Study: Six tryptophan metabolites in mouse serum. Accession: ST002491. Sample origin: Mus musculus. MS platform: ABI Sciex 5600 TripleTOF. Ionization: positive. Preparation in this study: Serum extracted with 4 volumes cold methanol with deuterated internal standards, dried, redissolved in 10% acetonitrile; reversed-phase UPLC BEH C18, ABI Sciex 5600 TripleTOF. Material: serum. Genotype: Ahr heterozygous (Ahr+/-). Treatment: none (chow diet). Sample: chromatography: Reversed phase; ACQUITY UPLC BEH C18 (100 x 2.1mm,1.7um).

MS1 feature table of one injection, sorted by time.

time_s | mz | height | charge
10 | 257.1469 | 1.8e2 | -
10 | 355.0669 | 6.6e1 | -
18 | 223.9058 | 6.5e1 | -
18 | 331.8186 | 6.4e1 | -
18 | 162.0976 | 4.3e1 | -
18 | 285.8817 | 3.9e1 | -
21 | 114.0903 | 8.2e1 | -
21 | 237.9396 | 6.2e1 | -
21 | 304.8957 | 5.4e1 | -
21 | 169.0870 | 5.2e1 | -
23 | 253.8376 | 7.8e1 | -
23 | 237.1496 | 6.2e1 | -
23 | 113.9381 | 2.6e1 | -
26 | 141.0702 | 7.3e1 | -
26 | 215.1234 | 3.8e1 | -
26 | 126.0549 | 3.5e1 | -
29 | 341.0930 | 1.2e2 | -
29 | 275.8918 | 1.1e2 | -
29 | 519.1381 | 9.1e1 | -
29 | 123.0796 | 8.2e1 | -
29 | 160.9641 | 7.3e1 | -
29 | 183.0730 | 6.2e1 | -
29 | 327.0783 | 5.0e1 | -
29 | 133.0652 | 2.7e1 | -
31 | 194.1174 | 5.5e2 | 1
31 | 250.1889 | 2.7e1 | -
34 | 216.0998 | 8.9e1 | -
34 | 332.0961 | 7.9e1 | -
34 | 184.0579 | 7.1e1 | -
34 | 332.2796 | 3.8e1 | -
34 | 298.2370 | 2.5e1 | -
36 | 331.8126 | 6.9e1 | -
36 | 414.2697 | 5.3e1 | -
36 | 211.0960 | 4.6e1 | -
36 | 115.9627 | 3.9e1 | -
36 | 158.1535 | 2.4e1 | -
39 | 178.1222 | 1.1e2 | -
39 | 234.0978 | 7.8e1 | -
39 | 369.3552 | 3.6e1 | -
39 | 83.9959 | 3.4e1 | -
39 | 301.1653 | 3.0e1 | -
42 | 122.9633 | 1.8e2 | -
42 | 256.0800 | 7.4e1 | -
42 | 355.1080 | 7.0e1 | -
42 | 184.9861 | 5.4e1 | -
42 | 315.1769 | 4.0e1 | -
42 | 274.0920 | 3.8e1 | -
42 | 69.0155 | 3.8e1 | -
42 | 280.0974 | 3.0e1 | -
44 | 124.9652 | 8.7e1 | -
44 | 82.9967 | 8.1e1 | -
44 | 271.2643 | 3.9e1 | -
44 | 180.1026 | 3.3e1 | -
44 | 275.8539 | 2.6e1 | -
47 | 55.0088 | 1.5e2 | -
47 | 68.9933 | 1.2e2 | -
47 | 140.9917 | 4.7e1 | -
47 | 241.2507 | 4.2e1 | -
47 | 155.0710 | 3.5e1 | -
47 | 209.9435 | 3.4e1 | -
47 | 122.0970 | 2.9e1 | -
49 | 145.9538 | 6.6e1 | -
49 | 172.9569 | 5.2e1 | -
55 | 67.0215 | 1.7e3 | -
55 | 112.0065 | 1.7e3 | -
55 | 130.0859 | 1.0e3 | -
65 | 202.4164 | 2.1e3 | -
67 | 85.0279 | 2.4e3 | -
67 | 127.0376 | 2.1e3 | -
67 | 138.0541 | 2.0e3 | -
67 | 207.1956 | 1.8e3 | -
67 | 246.3347 | 1.5e3 | -
67 | 145.0490 | 1.5e3 | -
67 | 163.0593 | 1.1e3 | -
67 | 156.0405 | 1.0e3 | -
67 | 109.0283 | 8.8e2 | -
67 | 126.0218 | 8.2e2 | -
70 | 429.0880 | 8.9e2 | -
73 | 175.1083 | 1.8e3 | -
73 | 367.1155 | 5.3e2 | -
75 | 197.0531 | 1.6e3 | -
75 | 308.0903 | 5.8e2 | -
78 | 178.9922 | 1.9e3 | -
78 | 157.0102 | 1.6e3 | -
78 | 112.0504 | 1.4e3 | -
78 | 98.9834 | 2.9e2 | -
80 | 375.0529 | 9.1e2 | -
80 | 348.0705 | 6.8e2 | -
80 | 292.1025 | 2.2e2 | -
86 | 242.5621 | 9.9e2 | -
86 | 231.0984 | 7.5e2 | -
86 | 53.0130 | 4.5e2 | -
86 | 139.0512 | 3.5e2 | -
88 | 233.1140 | 1.7e3 | -
88 | 312.1729 | 1.4e3 | -
88 | 657.1261 | 1.1e3 | -
88 | 327.1259 | 1.1e3 | -
88 | 113.0342 | 1.0e3 | -
88 | 84.0442 | 7.0e2 | -
88 | 359.8337 | 6.4e2 | -
88 | 370.0958 | 1.9e2 | -
91 | 229.1549 | 2.2e3 | -
91 | 470.1021 | 1.7e3 | -
91 | 233.9827 | 7.4e2 | -
91 | 340.0831 | 3.7e2 | -
93 | 213.1237 | 1.0e3 | -
96 | 241.1547 | 8.8e2 | -
96 | 519.1438 | 3.9e2 | -
96 | 113.9630 | 2.6e2 | -
96 | 313.0869 | 2.2e2 | -
96 | 98.9836 | 1.5e2 | -
99 | 275.0088 | 1.6e3 | -
99 | 231.0847 | 1.5e3 | -
99 | 185.0417 | 1.4e3 | -
99 | 337.0459 | 5.3e2 | -
99 | 140.0678 | 4.6e2 | -
99 | 343.0635 | 4.0e2 | -
99 | 366.0722 | 3.3e2 | -
101 | 361.1180 | 1.3e3 | -
101 | 390.1410 | 4.9e2 | -
101 | 323.0027 | 3.5e2 | -
101 | 61.0395 | 2.6e2 | -
101 | 299.0722 | 2.4e2 | -
101 | 147.0758 | 2.1e2 | -
101 | 191.0413 | 2.0e2 | -
101 | 185.0923 | 2.0e2 | -
104 | 136.0392 | 1.9e3 | -
104 | 175.0477 | 1.5e3 | -
104 | 154.0485 | 6.5e2 | -
106 | 408.0952 | 1.6e3 | -
106 | 656.1657 | 1.3e3 | 1
106 | 69.0696 | 1.0e3 | -
106 | 401.6160 | 5.1e2 | -
109 | 154.0839 | 9.1e2 | -
109 | 262.0133 | 8.7e2 | -
109 | 678.1461 | 3.7e2 | -
109 | 338.0296 | 3.7e2 | -
109 | 217.9878 | 2.3e2 | -
109 | 339.0397 | 2.0e2 | -
109 | 414.0465 | 1.3e2 | -
109 | 257.1151 | 7.8e1 | -
111 | 462.1293 | 6.0e2 | -
111 | 127.0376 | 5.5e2 | -
111 | 313.1430 | 3.1e2 | -
111 | 247.9633 | 2.2e2 | -
111 | 484.1603 | 1.8e2 | -
111 | 142.9378 | 1.8e2 | -
111 | 146.0580 | 1.5e2 | -
114 | 209.0918 | 4.7e2 | -
114 | 184.0602 | 3.7e2 | -
114 | 280.9970 | 1.8e2 | -
114 | 247.9968 | 1.2e2 | -
114 | 192.0642 | 1.1e2 | -
114 | 81.0162 | 5.6e1 | -
117 | 86.0603 | 3.2e2 | -
117 | 164.0725 | 1.4e2 | -
117 | 119.0888 | 9.7e1 | -
119 | 339.1764 | 5.0e2 | 1
119 | 217.1074 | 9.9e1 | -
122 | 351.1819 | 7.3e2 | -
122 | 199.0837 | 4.2e2 | -
122 | 204.0607 | 3.4e2 | -
122 | 191.0814 | 3.0e2 | -
122 | 204.9791 | 2.5e2 | -
122 | 117.0558 | 8.6e1 | -
124 | 154.0834 | 1.1e3 | -
124 | 176.0654 | 6.5e2 | -
124 | 167.4165 | 4.8e2 | -
124 | 280.9928 | 3.5e2 | -
124 | 301.1419 | 1.5e2 | -
124 | 62.8665 | 1.4e2 | -
124 | 173.9603 | 1.2e2 | -
124 | 77.3431 | 9.2e1 | -
124 | 71.9290 | 6.8e1 | -
127 | 155.0812 | 1.9e3 | -
127 | 316.1370 | 1.9e3 | -
127 | 128.0706 | 1.2e3 | -
127 | 271.0914 | 7.2e2 | -
127 | 109.0753 | 7.0e2 | -
127 | 293.0746 | 6.3e2 | -
127 | 132.0800 | 3.1e2 | -
127 | 175.0883 | 2.4e2 | -
127 | 136.0598 | 2.3e2 | -
127 | 131.6911 | 2.3e2 | -
127 | 159.1140 | 2.2e2 | -
127 | 249.1839 | 1.6e2 | -
127 | 88.8021 | 1.4e2 | -
127 | 60.0438 | 1.4e2 | -
127 | 53.8447 | 9.0e1 | -
130 | 466.1060 | 9.5e2 | -
130 | 135.4488 | 4.7e2 | -
130 | 97.9680 | 3.1e2 | -
130 | 131.9297 | 2.6e2 | -
130 | 164.9213 | 2.2e2 | -
132 | 339.1576 | 7.6e2 | -
132 | 392.1319 | 1.8e2 | -
132 | 143.9584 | 1.5e2 | -
132 | 147.1100 | 9.2e1 | -
135 | 313.0837 | 1.5e3 | 2
135 | 343.0635 | 9.9e2 | -
